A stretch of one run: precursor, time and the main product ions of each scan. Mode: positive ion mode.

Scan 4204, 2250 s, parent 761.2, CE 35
744.2 ... 11 / 744.0 ... 14 / 743.0 ... 47 / 731.2 ... 6 / 719.2 ... 6 / 718.1 ... 32 / 717.2 ... 100 / 699.2 ... 9 / 675.4 ... 7 / 675.1 ... 11

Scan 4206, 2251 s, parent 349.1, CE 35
332.0 ... 19 / 331.0 ... 100 / 303.0 ... 14 / 287.0 ... 5 / 216.9 ... 34 / 200.0 ... 8 / 199.0 ... 60 / 177.0 ... 5 / 172.9 ... 59 / 154.9 ... 7

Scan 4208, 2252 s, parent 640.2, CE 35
605.8 ... 21 / 604.7 ... 100 / 586.8 ... 4 / 586.4 ... 3 / 463.1 ... 3 / 462.9 ... 3 / 364.0 ... 6 / 363.0 ... 55 / 345.0 ... 9 / 313.0 ... 3

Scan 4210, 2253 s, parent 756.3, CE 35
721.9 ... 18 / 721.6 ... 16 / 720.9 ... 79 / 588.9 ... 19 / 560.0 ... 21 / 559.0 ... 100 / 541.0 ... 18 / 523.0 ... 21 / 323.1 ... 23 / 311.0 ... 20

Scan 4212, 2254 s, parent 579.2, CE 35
433.9 ... 11 / 432.9 ... 100 / 288.0 ... 2 / 287.0 ... 12

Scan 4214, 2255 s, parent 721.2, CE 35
661.1 ... 23 / 660.9 ... 18 / 632.2 ... 22 / 559.1 ... 100 / 541.0 ... 27 / 523.0 ... 19 / 335.0 ... 15 / 325.0 ... 15 / 323.0 ... 48 / 311.1 ... 36

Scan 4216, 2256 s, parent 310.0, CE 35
282.9 ... 14 / 281.9 ... 100 / 267.8 ... 50 / 246.9 ... 21 / 246.0 ... 67 / 244.9 ... 27 / 243.9 ... 37 / 203.9 ... 29 / 201.8 ... 12 / 177.0 ... 42

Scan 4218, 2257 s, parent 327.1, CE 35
309.0 ... 3 / 176.9 ... 100

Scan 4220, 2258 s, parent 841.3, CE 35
823.9 ... 3 / 822.9 ... 3 / 822.3 ... 2 / 795.2 ... 2 / 794.9 ... 2 / 765.3 ... 3 / 694.8 ... 2 / 594.9 ... 3 / 433.0 ... 93 / 287.0 ... 100

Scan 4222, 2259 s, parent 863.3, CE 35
719.1 ... 7 / 718.1 ... 31 / 717.1 ... 100 / 432.1 ... 4 / 431.1 ... 17

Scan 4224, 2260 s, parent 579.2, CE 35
433.9 ... 12 / 433.0 ... 100 / 287.0 ... 12

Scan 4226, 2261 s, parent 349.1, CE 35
332.0 ... 20 / 331.0 ... 87 / 302.9 ... 20 / 216.9 ... 23 / 199.9 ... 8 / 198.9 ... 73 / 176.9 ... 16 / 173.9 ... 9 / 173.0 ... 100 / 154.9 ... 47

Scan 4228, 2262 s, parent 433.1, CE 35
288.0 ... 13 / 287.0 ... 100

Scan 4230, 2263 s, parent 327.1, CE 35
309.0 ... 3 / 177.0 ... 100

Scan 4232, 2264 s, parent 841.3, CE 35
695.0 ... 2 / 594.8 ... 3 / 433.0 ... 97 / 287.0 ... 100

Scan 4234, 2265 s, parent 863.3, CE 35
719.1 ... 8 / 718.1 ... 39 / 717.1 ... 100 / 432.3 ... 2 / 432.0 ... 3 / 431.1 ... 23

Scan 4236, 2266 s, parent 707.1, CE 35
689.8 ... 27 / 688.8 ... 100 / 671.8 ... 17 / 670.8 ... 44 / 574.8 ... 29 / 573.8 ... 30 / 557.9 ... 12 / 556.9 ... 41 / 539.0 ... 13 / 528.9 ... 23

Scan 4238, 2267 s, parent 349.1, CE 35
332.0 ... 16 / 331.0 ... 83 / 302.9 ... 15 / 217.1 ... 10 / 216.9 ... 9 / 199.9 ... 8 / 198.9 ... 92 / 177.0 ... 10 / 173.0 ... 100 / 154.9 ... 43

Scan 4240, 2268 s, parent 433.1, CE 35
288.0 ... 14 / 287.0 ... 100

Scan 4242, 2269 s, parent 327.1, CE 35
177.0 ... 100

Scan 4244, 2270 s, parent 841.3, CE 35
694.9 ... 2 / 594.9 ... 2 / 432.9 ... 79 / 287.0 ... 100

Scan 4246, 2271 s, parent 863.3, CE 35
719.1 ... 7 / 718.1 ... 35 / 717.2 ... 100 / 432.2 ... 4 / 431.1 ... 22

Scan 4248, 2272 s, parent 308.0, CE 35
280.9 ... 12 / 280.0 ... 81 / 265.9 ... 52 / 245.0 ... 22 / 244.0 ... 100 / 209.0 ... 8 / 207.9 ... 10 / 201.9 ... 22 / 176.9 ... 26 / 174.9 ... 11

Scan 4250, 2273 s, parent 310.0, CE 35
281.8 ... 100 / 280.9 ... 13 / 267.8 ... 61 / 246.9 ... 25 / 245.9 ... 72 / 245.0 ... 25 / 244.0 ... 31 / 203.8 ... 27 / 201.9 ... 12 / 177.0 ... 33

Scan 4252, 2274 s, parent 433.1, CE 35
288.0 ... 14 / 287.0 ... 100

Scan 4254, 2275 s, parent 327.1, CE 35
309.0 ... 3 / 177.0 ... 100

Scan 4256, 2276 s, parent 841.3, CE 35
695.0 ... 5 / 433.0 ... 96 / 287.0 ... 100

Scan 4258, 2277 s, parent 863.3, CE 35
719.1 ... 7 / 718.1 ... 38 / 717.1 ... 100 / 432.1 ... 5 / 431.1 ... 24

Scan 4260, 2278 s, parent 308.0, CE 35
280.9 ... 12 / 280.0 ... 100 / 265.9 ... 61 / 245.0 ... 25 / 243.9 ... 84 / 209.1 ... 11 / 208.9 ... 11 / 208.0 ... 7 / 201.9 ... 36 / 177.0 ... 19

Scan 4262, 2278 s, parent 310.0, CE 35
282.9 ... 12 / 281.9 ... 100 / 281.0 ... 11 / 267.8 ... 64 / 247.0 ... 16 / 246.0 ... 67 / 245.0 ... 19 / 243.9 ... 28 / 203.9 ... 25 / 176.9 ... 26

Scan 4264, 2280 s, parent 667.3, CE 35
650.1 ... 4 / 649.2 ... 4 / 636.1 ... 15 / 635.1 ... 42 / 632.1 ... 12 / 631.1 ... 32 / 599.2 ... 5 / 511.1 ... 29 / 510.1 ... 100 / 452.2 ... 10

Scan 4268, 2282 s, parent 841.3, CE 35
823.1 ... 3 / 822.8 ... 3 / 821.1 ... 3 / 810.7 ... 2 / 765.3 ... 3 / 710.8 ... 3 / 694.9 ... 3 / 595.0 ... 3 / 433.0 ... 95 / 287.0 ... 100

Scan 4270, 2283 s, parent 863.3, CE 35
844.2 ... 3 / 843.5 ... 3 / 843.3 ... 3 / 842.3 ... 2 / 719.2 ... 7 / 718.1 ... 34 / 717.1 ... 100 / 432.2 ... 3 / 432.0 ... 4 / 431.1 ... 22

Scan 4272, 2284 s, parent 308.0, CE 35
281.0 ... 11 / 279.9 ... 100 / 265.9 ... 61 / 245.0 ... 25 / 244.0 ... 82 / 209.0 ... 10 / 208.0 ... 8 / 201.9 ... 36 / 176.9 ... 15 / 174.9 ... 14

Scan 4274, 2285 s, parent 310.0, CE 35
281.9 ... 100 / 280.9 ... 13 / 267.8 ... 58 / 247.0 ... 15 / 246.0 ... 55 / 245.0 ... 24 / 243.9 ... 27 / 203.9 ... 19 / 201.8 ... 13 / 177.0 ... 34

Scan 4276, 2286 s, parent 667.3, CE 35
649.1 ... 10 / 648.1 ... 10 / 647.8 ... 8 / 636.1 ... 31 / 635.2 ... 100 / 631.1 ... 25 / 511.1 ... 28 / 510.1 ... 93 / 478.1 ... 7 / 452.1 ... 15

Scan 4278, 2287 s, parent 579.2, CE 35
569.6 ... 5 / 569.2 ... 6 / 549.7 ... 7 / 549.2 ... 6 / 548.3 ... 3 / 547.2 ... 4 / 433.9 ... 9 / 433.0 ... 100 / 367.2 ... 8 / 287.0 ... 8

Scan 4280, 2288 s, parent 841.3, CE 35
823.4 ... 7 / 823.0 ... 7 / 822.1 ... 6 / 821.9 ... 6 / 712.0 ... 5 / 710.8 ... 6 / 708.8 ... 7 / 694.9 ... 6 / 432.9 ... 100 / 287.0 ... 86

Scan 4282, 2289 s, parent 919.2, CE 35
904.5 ... 13 / 901.3 ... 12 / 811.4 ... 17 / 786.8 ... 62 / 772.9 ... 23 / 757.1 ... 12 / 625.0 ... 100 / 624.8 ... 93 / 339.1 ... 12 / 287.0 ... 13

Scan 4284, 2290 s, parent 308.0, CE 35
280.9 ... 15 / 279.9 ... 100 / 265.8 ... 75 / 244.9 ... 27 / 244.0 ... 98 / 209.0 ... 15 / 208.0 ... 8 / 201.9 ... 41 / 177.0 ... 20 / 174.9 ... 14

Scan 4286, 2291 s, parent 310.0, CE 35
281.9 ... 100 / 280.9 ... 16 / 267.9 ... 63 / 247.0 ... 15 / 246.0 ... 68 / 245.0 ... 27 / 243.9 ... 35 / 203.9 ... 16 / 201.9 ... 15 / 176.9 ... 29

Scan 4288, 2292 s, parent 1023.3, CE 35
1004.3 ... 27 / 1003.3 ... 23 / 996.9 ... 16 / 977.0 ... 26 / 958.4 ... 23 / 876.1 ... 14 / 860.8 ... 20 / 810.9 ... 27 / 810.3 ... 37 / 698.9 ... 100

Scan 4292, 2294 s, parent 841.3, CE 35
822.2 ... 6 / 819.8 ... 5 / 819.6 ... 5 / 791.3 ... 5 / 711.8 ... 8 / 710.8 ... 7 / 694.9 ... 6 / 665.2 ... 5 / 433.0 ... 100 / 287.0 ... 93

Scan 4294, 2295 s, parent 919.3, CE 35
901.8 ... 13 / 900.2 ... 17 / 864.8 ... 13 / 861.3 ... 10 / 855.7 ... 10 / 786.8 ... 47 / 773.1 ... 19 / 748.2 ... 10 / 624.8 ... 100 / 338.9 ... 12

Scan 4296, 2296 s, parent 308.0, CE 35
280.9 ... 16 / 279.9 ... 100 / 265.8 ... 77 / 245.0 ... 30 / 244.0 ... 96 / 209.0 ... 14 / 207.9 ... 8 / 201.9 ... 34 / 176.9 ... 26 / 174.9 ... 15

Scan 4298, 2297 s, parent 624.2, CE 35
589.7 ... 33 / 588.6 ... 87 / 570.6 ... 26 / 570.2 ... 20 / 472.8 ... 11 / 456.9 ... 20 / 347.9 ... 14 / 346.9 ... 100 / 329.0 ... 33 / 230.9 ... 21

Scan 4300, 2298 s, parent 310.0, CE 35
281.9 ... 100 / 281.0 ... 14 / 267.8 ... 72 / 246.9 ... 20 / 246.0 ... 80 / 245.0 ... 23 / 244.0 ... 25 / 203.9 ... 28 / 201.9 ... 20 / 176.9 ... 20

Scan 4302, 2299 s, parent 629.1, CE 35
612.1 ... 15 / 611.0 ... 51 / 584.0 ... 18 / 583.0 ... 57 / 567.1 ... 13 / 514.0 ... 10 / 513.1 ... 34 / 498.0 ... 22 / 497.0 ... 100 / 495.1 ... 13

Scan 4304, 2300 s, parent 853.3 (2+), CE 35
938.8 ... 54 / 928.5 ... 72 / 915.7 ... 83 / 833.2 ... 57 / 732.7 ... 44 / 691.3 ... 44 / 678.4 ... 47 / 433.0 ... 100 / 287.1 ... 75 / 286.9 ... 66

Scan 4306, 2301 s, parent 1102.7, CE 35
1084.6 ... 14 / 1083.5 ... 19 / 1044.4 ... 21 / 1043.4 ... 31 / 892.2 ... 15 / 666.2 ... 40 / 665.2 ... 100 / 648.2 ... 11 / 647.3 ... 19 / 485.2 ... 13

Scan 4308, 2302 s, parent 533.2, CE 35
358.1 ... 16 / 357.1 ... 100

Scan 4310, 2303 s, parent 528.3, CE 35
510.6 ... 100 / 509.5 ... 13 / 509.2 ... 42 / 509.0 ... 27 / 492.4 ... 21 / 484.8 ... 12 / 382.0 ... 24 / 381.7 ... 14 / 338.8 ... 20 / 173.0 ... 34

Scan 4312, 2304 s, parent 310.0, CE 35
282.9 ... 13 / 281.9 ... 100 / 267.8 ... 53 / 247.0 ... 14 / 246.0 ... 71 / 245.0 ... 17 / 244.0 ... 28 / 203.8 ... 20 / 201.9 ... 16 / 176.9 ... 23

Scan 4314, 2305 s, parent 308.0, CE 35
281.1 ... 9 / 280.0 ... 100 / 265.8 ... 60 / 245.0 ... 20 / 244.0 ... 83 / 208.9 ... 13 / 208.0 ... 10 / 201.9 ... 35 / 177.0 ... 18 / 175.0 ... 11

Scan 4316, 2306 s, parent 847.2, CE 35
833.6 ... 32 / 833.5 ... 31 / 833.1 ... 59 / 832.8 ... 100 / 831.1 ... 33 / 830.6 ... 30 / 829.4 ... 39 / 821.9 ... 38 / 810.9 ... 34 / 636.2 ... 32

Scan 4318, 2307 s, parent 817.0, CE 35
533.9 ... 12 / 531.9 ... 8 / 441.9 ... 42 / 440.9 ... 17 / 439.9 ... 100 / 438.9 ... 9 / 437.9 ... 48 / 345.9 ... 22 / 343.9 ... 12 / 241.9 ... 9

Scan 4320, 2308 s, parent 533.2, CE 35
358.1 ... 17 / 357.2 ... 100

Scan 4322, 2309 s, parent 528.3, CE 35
511.3 ... 11 / 510.5 ... 100 / 509.2 ... 45 / 495.0 ... 10 / 492.7 ... 9 / 485.8 ... 8 / 483.1 ... 11 / 382.0 ... 11 / 338.8 ... 14 / 172.9 ... 24

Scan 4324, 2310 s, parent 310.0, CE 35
282.9 ... 13 / 281.9 ... 100 / 281.0 ... 16 / 267.8 ... 56 / 247.0 ... 13 / 246.0 ... 63 / 244.9 ... 16 / 243.9 ... 25 / 203.9 ... 23 / 176.9 ... 32

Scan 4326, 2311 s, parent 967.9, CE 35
951.6 ... 57 / 943.7 ... 51 / 943.4 ... 68 / 929.3 ... 54 / 928.9 ... 64 / 921.1 ... 47 / 920.8 ... 57 / 898.4 ... 59 / 805.3 ... 54 / 679.2 ... 100

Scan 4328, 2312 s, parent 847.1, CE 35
833.5 ... 42 / 833.1 ... 59 / 832.8 ... 100 / 830.7 ... 56 / 828.6 ... 63 / 828.2 ... 55 / 821.9 ... 51 / 812.6 ... 33 / 808.4 ... 36 / 805.7 ... 57

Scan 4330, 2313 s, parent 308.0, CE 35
281.0 ... 15 / 279.9 ... 100 / 265.8 ... 66 / 245.0 ... 27 / 243.9 ... 84 / 208.9 ... 12 / 208.0 ... 9 / 201.9 ... 31 / 176.9 ... 21 / 174.9 ... 13

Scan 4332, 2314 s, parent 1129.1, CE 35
1108.7 ... 46 / 1074.1 ... 22 / 1073.9 ... 19 / 1069.6 ... 31 / 1068.6 ... 100 / 1068.3 ... 84 / 1067.5 ... 24 / 1057.6 ... 20 / 1057.2 ... 19 / 810.3 ... 24

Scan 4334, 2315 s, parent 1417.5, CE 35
1399.0 ... 21 / 1398.3 ... 66 / 1398.1 ... 69 / 1397.2 ... 90 / 1380.3 ... 24 / 983.0 ... 21 / 967.2 ... 86 / 966.2 ... 89 / 965.3 ... 100 / 679.1 ... 20

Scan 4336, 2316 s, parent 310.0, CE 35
282.9 ... 16 / 281.9 ... 100 / 280.9 ... 13 / 267.9 ... 62 / 247.0 ... 27 / 246.0 ... 85 / 245.0 ... 24 / 243.9 ... 33 / 203.9 ... 30 / 176.9 ... 29

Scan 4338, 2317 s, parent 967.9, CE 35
955.0 ... 61 / 951.9 ... 65 / 929.6 ... 58 / 925.5 ... 56 / 922.0 ... 66 / 906.3 ... 90 / 905.8 ... 100 / 898.4 ... 76 / 852.0 ... 75 / 820.1 ... 68

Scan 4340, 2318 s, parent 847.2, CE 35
834.5 ... 34 / 832.9 ... 100 / 832.5 ... 26 / 832.4 ... 36 / 831.0 ... 25 / 830.8 ... 22 / 830.5 ... 41 / 828.1 ... 32 / 808.3 ... 34 / 799.2 ... 23

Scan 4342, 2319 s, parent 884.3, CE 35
866.0 ... 6 / 864.2 ... 5 / 853.9 ... 5 / 594.8 ... 10 / 451.8 ... 100 / 432.9 ... 32 / 289.8 ... 17 / 289.5 ... 9 / 286.9 ... 32 / 272.0 ... 31

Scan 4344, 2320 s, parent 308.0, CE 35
280.9 ... 14 / 279.9 ... 97 / 265.9 ... 61 / 245.0 ... 29 / 244.0 ... 100 / 209.0 ... 14 / 208.0 ... 9 / 201.9 ... 42 / 176.9 ... 16 / 174.9 ... 11

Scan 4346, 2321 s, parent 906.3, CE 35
847.1 ... 2 / 780.1 ... 3 / 779.1 ... 10 / 762.1 ... 9 / 761.1 ... 36 / 760.1 ... 100 / 633.1 ... 4 / 475.1 ... 5 / 474.1 ... 21 / 347.1 ... 4

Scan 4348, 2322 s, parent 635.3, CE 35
617.0 ... 7 / 616.2 ... 7 / 615.2 ... 4 / 548.0 ... 4 / 458.9 ... 100 / 440.8 ... 9 / 423.1 ... 15 / 397.1 ... 5 / 211.0 ... 32 / 193.1 ... 5

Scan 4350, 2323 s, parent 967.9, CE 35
955.4 ... 87 / 954.5 ... 83 / 942.7 ... 70 / 930.0 ... 69 / 929.0 ... 73 / 921.0 ... 63 / 906.1 ... 100 / 898.5 ... 66 / 882.4 ... 95 / 847.8 ... 70

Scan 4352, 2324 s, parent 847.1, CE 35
834.2 ... 36 / 832.9 ... 100 / 832.7 ... 62 / 830.6 ... 31 / 830.5 ... 35 / 828.4 ... 46 / 808.5 ... 32 / 806.0 ... 31 / 792.6 ... 34 / 774.7 ... 33

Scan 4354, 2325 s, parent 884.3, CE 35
866.0 ... 5 / 864.4 ... 3 / 595.2 ... 3 / 594.8 ... 8 / 451.9 ... 100 / 433.0 ... 24 / 289.9 ... 12 / 289.7 ... 10 / 287.0 ... 28 / 272.0 ... 31

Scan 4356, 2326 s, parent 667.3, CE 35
636.1 ... 31 / 635.1 ... 100 / 631.1 ... 7 / 617.2 ... 6 / 511.0 ... 17 / 510.0 ... 73 / 496.0 ... 8 / 478.0 ... 10 / 453.2 ... 6 / 452.2 ... 17

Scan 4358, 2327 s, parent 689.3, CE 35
659.2 ... 4 / 658.2 ... 35 / 657.1 ... 100 / 613.3 ... 2 / 613.0 ... 2 / 532.1 ... 2 / 512.9 ... 3 / 474.2 ... 2 / 427.0 ... 2

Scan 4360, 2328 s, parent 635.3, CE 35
617.1 ... 17 / 589.2 ... 11 / 494.4 ... 11 / 494.0 ... 20 / 493.5 ... 41 / 492.9 ... 12 / 458.8 ... 100 / 453.3 ... 14 / 452.2 ... 17 / 211.1 ... 39

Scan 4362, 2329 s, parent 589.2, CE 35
560.1 ... 17 / 559.0 ... 100 / 541.0 ... 30 / 523.1 ... 20 / 504.9 ... 9 / 401.1 ... 9 / 347.1 ... 9 / 335.1 ... 9 / 323.0 ... 49 / 311.1 ... 41

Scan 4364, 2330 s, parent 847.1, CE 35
834.8 ... 32 / 833.9 ... 26 / 832.9 ... 100 / 830.6 ... 41 / 829.2 ... 30 / 821.9 ... 36 / 806.1 ... 29 / 805.6 ... 39 / 774.6 ... 33 / 706.1 ... 29

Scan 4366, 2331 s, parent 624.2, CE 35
589.8 ... 16 / 588.8 ... 100 / 560.0 ... 19 / 559.0 ... 75 / 542.2 ... 4 / 541.0 ... 19 / 523.0 ... 15 / 340.9 ... 5 / 323.0 ... 8 / 311.0 ... 14

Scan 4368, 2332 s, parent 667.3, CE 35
636.1 ... 33 / 635.1 ... 100 / 631.0 ... 5 / 617.1 ... 7 / 511.0 ... 19 / 510.1 ... 81 / 496.0 ... 12 / 478.0 ... 13 / 453.1 ... 5 / 452.1 ... 17

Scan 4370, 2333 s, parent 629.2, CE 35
612.1 ... 12 / 611.1 ... 50 / 599.1 ... 4 / 587.1 ... 4 / 586.1 ... 26 / 585.1 ... 100 / 581.2 ... 6 / 567.1 ... 9 / 544.1 ... 4 / 543.1 ... 14

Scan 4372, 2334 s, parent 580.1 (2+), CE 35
879.6 ... 11 / 878.7 ... 24 / 878.4 ... 23 / 733.4 ... 10 / 732.7 ... 29 / 732.4 ... 32 / 598.7 ... 39 / 440.9 ... 13 / 439.9 ... 100 / 433.0 ... 20

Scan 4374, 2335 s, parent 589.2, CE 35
560.0 ... 11 / 559.0 ... 100 / 541.0 ... 29 / 522.9 ... 23 / 505.0 ... 9 / 401.1 ... 9 / 347.1 ... 6 / 335.0 ... 9 / 323.0 ... 33 / 311.0 ... 38

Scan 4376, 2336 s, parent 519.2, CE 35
501.0 ... 72 / 483.0 ... 17 / 427.0 ... 12 / 367.1 ... 10 / 343.1 ... 100 / 325.0 ... 64 / 307.0 ... 7 / 251.1 ... 25 / 233.0 ... 14 / 209.0 ... 5

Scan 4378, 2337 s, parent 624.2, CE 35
589.8 ... 17 / 588.9 ... 100 / 560.0 ... 15 / 559.0 ... 87 / 540.9 ... 13 / 524.2 ... 5 / 523.0 ... 16 / 323.2 ... 8 / 323.0 ... 8 / 311.1 ... 17

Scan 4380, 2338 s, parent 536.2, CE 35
518.8 ... 100 / 501.1 ... 29 / 483.0 ... 2 / 342.9 ... 35 / 325.1 ... 11

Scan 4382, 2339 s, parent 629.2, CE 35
612.0 ... 18 / 611.0 ... 64 / 586.1 ... 29 / 585.1 ... 100 / 581.1 ... 7 / 568.0 ... 4 / 567.2 ... 10 / 567.0 ... 11 / 544.2 ... 4 / 543.2 ... 15

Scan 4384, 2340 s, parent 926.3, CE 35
764.9 ... 3 / 644.9 ... 5 / 495.1 ... 15 / 494.1 ... 100 / 332.0 ... 11 / 315.0 ... 3 / 314.0 ... 19

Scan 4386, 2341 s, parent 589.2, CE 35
560.0 ... 8 / 559.0 ... 100 / 541.0 ... 23 / 523.1 ... 25 / 505.0 ... 9 / 401.1 ... 10 / 335.1 ... 10 / 325.1 ... 7 / 323.0 ... 33 / 311.0 ... 35

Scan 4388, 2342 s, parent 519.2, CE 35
501.0 ... 92 / 483.1 ... 29 / 426.9 ... 13 / 367.2 ... 10 / 343.0 ... 100 / 325.1 ... 79 / 307.1 ... 7 / 268.9 ... 6 / 251.0 ... 19 / 233.0 ... 12

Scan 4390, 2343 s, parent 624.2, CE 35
590.0 ... 14 / 589.6 ... 15 / 588.8 ... 100 / 560.0 ... 16 / 559.0 ... 89 / 541.0 ... 21 / 523.0 ... 19 / 323.1 ... 12 / 311.2 ... 15 / 311.0 ... 13

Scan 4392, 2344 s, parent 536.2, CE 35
518.7 ... 100 / 501.8 ... 2 / 501.0 ... 69 / 483.1 ... 12 / 427.0 ... 2 / 407.2 ... 14 / 342.9 ... 40 / 342.2 ... 3 / 325.1 ... 34

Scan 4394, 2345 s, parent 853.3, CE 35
706.9 ... 4 / 689.2 ... 4 / 689.0 ... 4 / 574.1 ... 5 / 573.0 ... 64 / 571.9 ... 15 / 570.9 ... 5 / 555.0 ... 16 / 432.9 ... 93 / 287.0 ... 100

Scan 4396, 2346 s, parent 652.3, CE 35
634.9 ... 26 / 459.0 ... 48 / 458.7 ... 48 / 440.8 ... 40 / 424.7 ... 100 / 406.9 ... 55 / 389.0 ... 38 / 248.7 ... 21 / 211.0 ... 45 / 192.9 ... 91

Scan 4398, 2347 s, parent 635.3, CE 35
617.2 ... 13 / 617.0 ... 14 / 589.0 ... 13 / 459.0 ... 9 / 406.9 ... 10 / 389.0 ... 10 / 388.7 ... 9 / 212.0 ... 11 / 211.0 ... 100 / 193.0 ... 23

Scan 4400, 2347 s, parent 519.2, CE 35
501.0 ... 100 / 483.1 ... 21 / 427.1 ... 5 / 426.8 ... 7 / 343.0 ... 45 / 325.1 ... 64 / 307.1 ... 3 / 268.8 ... 4 / 251.0 ... 9 / 233.0 ... 5

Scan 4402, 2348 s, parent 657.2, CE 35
614.2 ... 6 / 614.0 ... 6 / 613.1 ... 21 / 482.2 ... 20 / 481.1 ... 100 / 438.2 ... 11 / 437.1 ... 48

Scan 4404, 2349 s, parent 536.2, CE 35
518.7 ... 54 / 518.0 ... 8 / 502.2 ... 4 / 501.1 ... 41 / 483.0 ... 6 / 408.1 ... 16 / 407.1 ... 100 / 390.0 ... 7 / 343.0 ... 28 / 325.0 ... 20

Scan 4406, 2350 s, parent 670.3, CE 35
650.9 ... 2 / 637.1 ... 6 / 636.1 ... 16 / 635.0 ... 100 / 424.8 ... 20 / 406.8 ... 2 / 406.6 ... 3 / 391.1 ... 2 / 297.0 ... 2 / 211.1 ... 4

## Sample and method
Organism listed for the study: Lotus japonicus
Acquired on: LTQ-FT (Thermo Fisher Scientific)
Sample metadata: tissue: leaf; ecotype: B-129; organism: Lotus japonicus
Title: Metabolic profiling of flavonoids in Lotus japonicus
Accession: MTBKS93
